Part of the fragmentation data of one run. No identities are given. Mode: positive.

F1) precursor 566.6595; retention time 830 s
[341.3267,60] [342.3312,17] [359.2727,7] [385.7350,6] [386.2808,13]
[387.2193,100] [387.7305,30] [388.2528,39] [388.7209,15] [507.3052,11]

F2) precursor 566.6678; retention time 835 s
[341.2628,68] [342.3554,16] [387.2179,100] [387.7297,40] [388.2692,34]
[507.2668,18] [547.2793,18] [548.3732,15] [549.3201,39] [551.3825,29]

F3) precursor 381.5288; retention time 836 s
[239.1385,38] [255.0930,85] [296.1173,37] [327.2844,40] [335.1875,41]
[339.0720,77] [345.2214,35] [346.1468,35] [363.2793,100] [364.3256,69]

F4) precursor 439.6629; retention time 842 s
[189.1469,40] [203.1068,41] [217.1606,68] [243.1451,41] [259.1638,69]
[285.2090,55] [301.1906,41] [369.2245,66] [383.2960,46] [421.2867,100]

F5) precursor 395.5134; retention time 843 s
[251.1515,27] [268.1926,13] [269.1850,43] [293.1916,33] [307.1887,17]
[311.2033,100] [312.1718,12] [325.2488,17] [377.2839,83] [378.3035,27]

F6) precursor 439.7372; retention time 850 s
[189.1257,31] [198.0048,35] [259.2202,31] [351.3011,29] [369.2747,40]
[407.2750,68] [409.2810,29] [421.3199,100] [422.2742,43] [423.2288,34]

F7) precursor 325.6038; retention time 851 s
[163.1155,59] [234.2405,53] [240.0282,54] [244.2093,52] [266.1979,100]
[266.9283,51] [289.2169,55] [306.3202,56] [310.1780,52] [312.2136,51]

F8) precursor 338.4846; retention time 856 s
[106.0450,5] [134.0761,100] [135.0867,6] [226.1284,5] [252.2141,7]
[256.1977,5] [266.1928,27] [267.1805,60] [268.1415,12] [282.1891,5]

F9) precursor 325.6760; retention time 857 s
[125.1168,11] [186.1527,100] [198.8968,10] [211.1116,12] [235.0531,14]
[238.9400,11] [239.2379,38] [255.1156,12] [269.1066,11] [281.1150,12]

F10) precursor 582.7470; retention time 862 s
[259.3247,10] [276.2580,17] [289.1152,9] [294.2247,100] [295.2056,15]
[479.2887,9] [519.3928,9] [546.2722,25] [547.3823,22] [564.3461,48]

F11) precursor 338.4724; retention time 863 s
[134.0840,100] [135.1004,16] [148.9986,12] [176.9286,19] [224.8804,16]
[256.2479,13] [266.1052,27] [267.1503,62] [303.2767,17] [321.3074,18]

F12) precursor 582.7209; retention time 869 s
[259.2515,16] [277.2900,11] [294.2566,100] [295.2536,18] [518.4034,20]
[519.4070,14] [546.3775,11] [547.3396,27] [564.4398,23] [565.3685,17]

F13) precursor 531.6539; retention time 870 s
[149.0932,33] [177.1503,14] [195.1015,38] [251.0860,17] [349.1102,20]
[355.1412,36] [357.0619,29] [381.0991,100] [382.1010,29] [513.2434,18]

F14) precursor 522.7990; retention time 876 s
[270.2911,73] [271.3139,8] [296.3284,5] [298.3402,100] [299.3420,21]
[505.1783,3]

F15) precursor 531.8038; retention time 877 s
[149.1115,18] [195.0380,100] [251.1623,29] [339.1904,33] [349.1609,32]
[357.0759,20] [381.1098,61] [495.2923,17] [513.2838,26] [514.2977,24]

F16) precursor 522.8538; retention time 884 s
[270.3129,83] [271.2786,8] [296.2604,6] [298.3169,100] [299.2843,18]
[321.9594,7] [422.2941,6] [479.2925,6] [504.3612,10] [505.2369,7]

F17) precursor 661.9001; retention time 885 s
[325.0820,100] [326.0303,9] [405.1805,6] [434.2268,6] [489.3243,25]
[505.3148,6] [549.2205,8] [551.2701,8] [615.4487,7] [642.2151,7]

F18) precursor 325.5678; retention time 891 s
[151.1443,6] [186.1888,100] [238.9682,14] [239.1747,7] [268.0535,10]
[270.3356,9] [277.0222,5] [280.9606,6] [297.1159,5] [307.1710,6]

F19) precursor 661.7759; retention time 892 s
[325.1365,84] [336.1606,37] [405.1452,65] [487.3733,53] [488.2421,99]
[489.2783,100] [642.4184,50] [643.3800,36] [644.2570,47] [659.4675,32]

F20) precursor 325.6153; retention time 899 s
[186.2212,100] [230.9282,7] [239.1357,38] [239.8043,19] [240.2614,6]
[278.0248,9] [281.0466,16] [282.0532,17] [284.2896,10] [306.2719,13]

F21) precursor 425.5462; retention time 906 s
[149.0888,15] [175.0567,9] [177.1598,10] [227.1355,9] [248.1096,12]
[271.2023,12] [384.1765,10] [389.2951,17] [407.3003,100] [408.3216,20]

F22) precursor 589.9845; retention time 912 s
[165.0269,5] [205.0727,3] [241.0822,5] [255.0643,2] [283.1627,5]
[287.1012,100] [288.1100,19] [327.1236,14] [328.0906,4] [559.3529,3]

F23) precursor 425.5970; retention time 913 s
[229.0861,6] [283.1484,7] [365.1836,11] [367.2754,100] [368.2369,28]
[375.3030,9] [393.1909,8] [407.2618,42] [408.3547,12] [409.2578,7]

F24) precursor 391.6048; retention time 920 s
[149.0249,14] [265.1671,100] [266.0868,30] [267.1483,35] [321.1601,12]
[362.7319,11] [363.2652,77] [364.1608,11] [372.2360,50] [373.2675,27]

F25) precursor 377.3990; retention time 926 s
[183.0894,15] [199.1664,14] [223.1047,16] [251.1221,49] [253.1436,22]
[283.2137,21] [293.2003,100] [294.1762,30] [297.2596,20] [307.2042,22]

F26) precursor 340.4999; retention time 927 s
[102.0945,100] [116.1101,41] [200.1707,39] [214.2018,70] [228.2703,51]
[242.1392,37] [256.3176,42] [270.3152,42] [321.2955,40] [329.1694,40]

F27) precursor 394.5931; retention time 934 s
[119.0874,7] [134.0779,100] [135.0594,12] [252.1564,6] [282.2122,8]
[308.1751,3] [309.2119,3] [322.2785,32] [323.2429,57] [324.2896,12]

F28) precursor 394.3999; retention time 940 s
[134.0873,7] [199.0910,8] [251.1206,8] [267.1525,22] [268.1208,100]
[269.1387,37] [309.2026,9] [323.1897,8] [335.1962,14] [375.2895,6]

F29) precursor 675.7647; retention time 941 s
[263.1236,32] [264.1758,17] [391.0875,16] [419.1506,79] [420.0900,30]
[541.3607,100] [542.2494,21] [542.4105,19] [544.1781,16] [659.3889,22]

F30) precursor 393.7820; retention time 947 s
[134.0916,55] [199.1149,9] [251.0952,7] [267.1370,21] [268.1437,100]
[269.1589,34] [322.2875,15] [323.2493,18] [335.2267,17] [336.2571,7]

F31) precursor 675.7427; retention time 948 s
[336.1379,18] [395.2283,17] [419.1967,43] [501.3819,14] [507.1863,18]
[541.2980,100] [542.3329,30] [563.2295,21] [631.3623,15] [657.3648,14]

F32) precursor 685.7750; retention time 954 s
[295.1782,48] [355.0621,83] [429.0163,92] [429.9574,100] [577.5958,67]
[617.4617,69] [618.5240,44] [645.3660,43] [649.2952,56] [660.6212,51]

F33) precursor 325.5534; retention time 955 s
[174.8984,11] [184.1359,16] [186.1819,100] [226.0848,14] [246.0844,14]
[259.0530,10] [281.1096,9] [295.2817,10] [297.1157,10] [306.1666,13]

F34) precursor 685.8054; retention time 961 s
[371.2095,31] [429.0461,72] [429.9791,57] [491.4649,86] [543.4907,42]
[617.4432,85] [618.5468,100] [631.4908,45] [637.4502,41] [640.3983,45]

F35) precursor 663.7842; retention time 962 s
[495.2699,25] [496.2272,14] [497.2314,5] [551.3302,72] [552.2595,30]
[553.2923,8] [607.3406,100] [607.9576,3] [608.3212,28] [609.3472,4]

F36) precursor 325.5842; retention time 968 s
[126.9596,7] [137.1156,10] [158.9281,7] [186.1730,100] [229.1468,11]
[230.9906,17] [262.1779,7] [265.0925,11] [270.2255,11] [284.2682,7]

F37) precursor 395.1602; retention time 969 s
[134.1057,15] [251.1501,10] [268.1621,11] [269.1490,100] [270.1615,21]
[271.2125,14] [293.1801,15] [311.1947,19] [337.2243,14] [377.3051,33]

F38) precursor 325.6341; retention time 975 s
[210.0845,34] [232.0840,34] [239.2507,57] [241.0843,42] [264.9281,45]
[269.0371,100] [282.2712,63] [284.1154,36] [284.8343,54] [287.3344,40]

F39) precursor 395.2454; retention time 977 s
[134.0960,72] [249.1632,27] [251.1027,26] [267.1066,28] [268.1352,46]
[269.1711,100] [293.1374,24] [323.2228,48] [375.2943,48] [377.2711,71]

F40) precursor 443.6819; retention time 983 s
[226.9180,32] [261.1007,100] [306.8434,39] [308.7949,31] [399.2527,17]
[409.2220,22] [424.4333,18] [425.3682,38] [426.2005,20] [427.2673,85]

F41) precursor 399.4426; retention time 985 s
[217.0804,100] [284.1368,24] [295.1257,17] [299.1410,18] [316.2098,22]
[327.3475,22] [339.1494,31] [341.2378,22] [381.9117,21] [382.1598,20]

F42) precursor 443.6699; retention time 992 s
[226.8152,13] [261.0798,100] [262.1219,17] [303.1052,14] [306.8252,53]
[308.8554,18] [399.0608,14] [424.2586,14] [427.1656,20] [428.9786,17]

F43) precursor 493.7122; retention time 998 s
[269.1449,11] [270.0015,2] [381.2305,100] [382.2123,22]

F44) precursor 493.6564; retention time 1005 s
[269.1137,11] [270.0833,3] [337.1266,8] [339.1476,3] [341.1296,3]
[351.1739,5] [381.2357,100] [382.2162,17] [387.2454,4] [473.4624,3]

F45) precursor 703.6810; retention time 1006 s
[255.2094,13] [285.0087,18] [375.0219,15] [419.1466,74] [420.2220,20]
[569.3529,100] [570.2949,20] [635.4139,10] [657.3039,12] [693.7552,11]

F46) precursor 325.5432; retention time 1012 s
[136.9646,11] [183.8687,7] [186.2375,100] [187.2298,5] [210.0222,5]
[225.1801,7] [238.9954,18] [239.8741,5] [269.0371,11] [280.8030,6]

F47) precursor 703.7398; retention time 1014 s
[313.2521,40] [314.2630,10] [339.3115,100] [340.2727,12] [405.7745,6]
[419.1906,11] [569.3461,11] [577.4598,20] [579.5283,6] [648.4001,12]

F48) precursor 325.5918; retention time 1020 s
[138.9032,9] [158.9902,6] [184.1812,11] [186.1954,100] [188.9599,6]
[232.2363,5] [238.9660,9] [263.3287,5] [265.1534,5] [282.2834,9]

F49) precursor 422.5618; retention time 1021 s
[134.0750,12] [148.1188,9] [195.0942,6] [296.1822,4] [322.2047,11]
[323.2204,5] [336.2359,100] [337.2437,27] [350.2761,11] [351.2513,8]

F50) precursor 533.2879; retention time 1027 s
[195.0304,62] [195.9700,7] [251.0878,39] [337.3181,5] [339.2737,15]
[340.2731,5] [349.1436,23] [361.2245,8] [515.3386,8] [531.3584,100]

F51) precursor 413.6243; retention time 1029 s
[230.9545,36] [232.9786,47] [244.9664,68] [246.9802,35] [258.9818,100]
[261.0717,25] [273.0442,32] [286.9904,58] [301.1212,45] [315.1909,31]

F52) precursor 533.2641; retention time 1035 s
[195.1021,51] [251.0822,18] [252.0577,6] [339.2661,16] [349.1681,19]
[350.1655,5] [500.4260,16] [514.1824,6] [515.3430,5] [531.3301,100]

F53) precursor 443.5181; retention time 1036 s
[226.8478,20] [261.0685,100] [262.1448,18] [306.8140,47] [308.7677,34]
[315.1771,35] [316.1918,49] [344.6816,13] [397.3147,23] [399.1569,13]

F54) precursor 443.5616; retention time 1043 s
[226.8707,20] [261.0746,100] [262.7593,13] [271.1197,10] [306.8226,37]
[308.8155,28] [316.1606,23] [399.2253,22] [425.2952,22] [441.2614,9]

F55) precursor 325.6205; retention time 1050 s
[167.0961,7] [184.1954,13] [186.2031,100] [187.0842,5] [239.2155,24]
[240.8967,8] [249.1789,6] [265.1797,5] [269.0887,12] [272.2093,5]

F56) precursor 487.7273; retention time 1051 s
[270.1599,11] [305.1347,100] [306.1772,23] [315.2224,10] [413.1779,20]
[415.1920,19] [420.8195,15] [443.2675,9] [471.2343,9] [476.8358,14]

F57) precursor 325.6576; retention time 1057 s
[159.0410,89] [186.7755,71] [225.1895,68] [239.1797,81] [243.0529,98]
[265.0551,79] [265.3019,63] [278.8403,72] [282.3011,100] [293.2093,62]

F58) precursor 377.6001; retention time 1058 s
[183.0875,13] [251.1268,38] [252.1422,9] [253.1837,23] [269.2450,11]
[283.2129,17] [293.2020,100] [294.1930,18] [297.1769,11] [307.2065,19]

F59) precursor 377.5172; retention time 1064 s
[183.0805,17] [227.1636,14] [251.1316,34] [252.1533,13] [253.1480,27]
[283.2195,24] [293.1865,100] [294.2342,15] [297.1867,15] [307.1948,23]

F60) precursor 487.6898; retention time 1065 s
[305.0931,100] [313.2715,31] [337.1557,40] [358.2524,31] [360.1189,29]
[413.1530,90] [415.2137,69] [441.1667,31] [467.1711,41] [471.2991,32]

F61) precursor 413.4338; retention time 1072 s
[233.0299,49] [244.9639,91] [247.0117,34] [258.9756,100] [273.0029,33]
[287.0470,49] [301.0838,32] [315.0666,30] [371.1429,25] [385.2490,47]

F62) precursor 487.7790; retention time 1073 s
[305.1027,49] [337.1248,41] [346.1589,20] [352.2054,21] [359.1684,50]
[360.1506,34] [413.1495,100] [414.1500,35] [415.1930,47] [463.5255,26]

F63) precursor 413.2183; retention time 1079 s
[230.9850,39] [244.9720,72] [258.9912,54] [273.0156,32] [287.0617,45]
[315.1071,59] [371.1913,36] [383.1732,100] [385.2296,38] [395.2680,46]

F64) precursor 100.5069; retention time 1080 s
[100.6207,100]

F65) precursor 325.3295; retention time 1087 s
[186.1770,100] [239.2617,29] [298.7715,32] [302.2234,44] [303.3740,31]
[303.9358,31] [304.6674,28] [310.0438,28] [322.7878,50] [323.1121,31]

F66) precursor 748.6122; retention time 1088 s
[337.2764,57] [338.2974,8] [384.1217,4] [412.1218,44] [413.1562,8]
[464.2602,5] [468.1407,4] [486.2070,7] [730.3757,100] [731.3791,44]

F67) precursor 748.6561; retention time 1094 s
[337.2753,54] [338.2585,11] [412.1270,58] [413.1325,10] [464.3008,2]
[468.2012,5] [486.1263,4] [605.6176,4] [730.4094,100] [731.3918,38]

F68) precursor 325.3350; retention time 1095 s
[186.2168,100] [227.0089,34] [242.8540,68] [244.9320,57] [276.1190,72]
[292.1778,35] [302.8061,82] [310.0855,70] [317.1166,53] [323.1653,51]

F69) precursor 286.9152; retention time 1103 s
[133.0498,23] [138.9716,24] [165.0199,100] [204.9518,22] [209.0518,32]
[211.1606,23] [241.0855,25] [255.1140,25] [261.7760,28] [263.7933,28]

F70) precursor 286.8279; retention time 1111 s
[133.0634,24] [165.0475,100] [179.0220,19] [199.1442,31] [201.0700,23]
[209.1030,24] [237.1384,22] [241.0782,27] [255.1002,27] [261.7687,22]

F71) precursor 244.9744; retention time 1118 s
[120.1110,15] [165.0738,7] [170.9501,13] [172.9815,100] [196.0220,5]
[201.9532,5] [215.0795,3] [216.8366,3] [217.0812,6] [219.9561,6]

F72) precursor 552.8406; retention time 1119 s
[359.8776,14] [361.8928,100] [362.8605,15] [489.6880,14] [491.1992,18]
[491.5601,13] [492.4471,16] [493.0501,22] [494.1620,11] [523.4233,13]

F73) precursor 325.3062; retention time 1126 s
[239.2723,20] [244.7972,21] [267.2780,27] [279.9832,30] [283.0822,28]
[295.0527,38] [295.8179,100] [301.9894,29] [308.0357,37] [310.0318,23]

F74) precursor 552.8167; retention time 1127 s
[359.8924,10] [361.8653,100] [362.9105,9] [490.9178,11] [491.6004,13]
[491.9975,13] [492.2314,13] [493.7103,10] [522.7900,9] [523.7338,13]

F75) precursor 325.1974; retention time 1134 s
[252.7346,29] [277.8344,27] [279.8446,33] [294.7759,33] [295.1334,31]
[295.8235,100] [302.8061,43] [305.8511,26] [307.9608,50] [323.3818,30]

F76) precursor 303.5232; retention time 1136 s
[155.0437,11] [163.0787,33] [181.0316,18] [248.0820,37] [253.0718,10]
[257.0351,13] [259.1894,19] [278.7751,18] [280.7946,100] [281.8267,9]

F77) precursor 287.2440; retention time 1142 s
[165.0364,100] [179.0383,19] [205.0615,22] [209.1301,41] [227.0462,29]
[231.1302,21] [237.1052,19] [241.1308,32] [255.0925,39] [269.1559,27]

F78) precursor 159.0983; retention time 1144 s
[113.0412,5] [114.9926,79] [134.1169,6] [135.8705,6] [138.9041,13]
[140.8650,39] [141.9506,100] [148.8970,12] [149.9172,34] [150.9283,9]

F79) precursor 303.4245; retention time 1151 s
[155.0032,26] [163.0986,39] [181.0502,31] [189.0277,21] [225.0646,21]
[248.0648,76] [249.0974,15] [253.0529,15] [259.1192,19] [280.7656,100]

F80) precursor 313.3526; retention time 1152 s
[107.0285,51] [109.0663,100] [123.0908,82] [124.1373,52] [125.0934,64]
[151.0749,72] [188.1156,64] [257.1505,79] [258.1909,65] [295.1545,62]

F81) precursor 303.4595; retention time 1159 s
[163.0762,51] [181.0114,48] [189.0743,14] [248.0987,46] [259.1750,19]
[271.0812,17] [276.8038,14] [279.7485,16] [280.7954,100] [281.9384,24]

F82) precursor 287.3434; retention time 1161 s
[133.1160,19] [139.0024,26] [165.0019,100] [209.0947,32] [227.1227,24]
[231.0993,22] [241.1303,18] [255.1106,22] [263.7278,19] [269.1567,20]

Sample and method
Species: Fungi
Instrument: amaZon X
Preparation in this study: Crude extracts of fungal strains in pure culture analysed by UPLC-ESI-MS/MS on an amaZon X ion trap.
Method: UPLC-ESI-MS/MS, amaZon X
Setting: root endosphere isolate
Material: crude extract of pure fungal culture
Data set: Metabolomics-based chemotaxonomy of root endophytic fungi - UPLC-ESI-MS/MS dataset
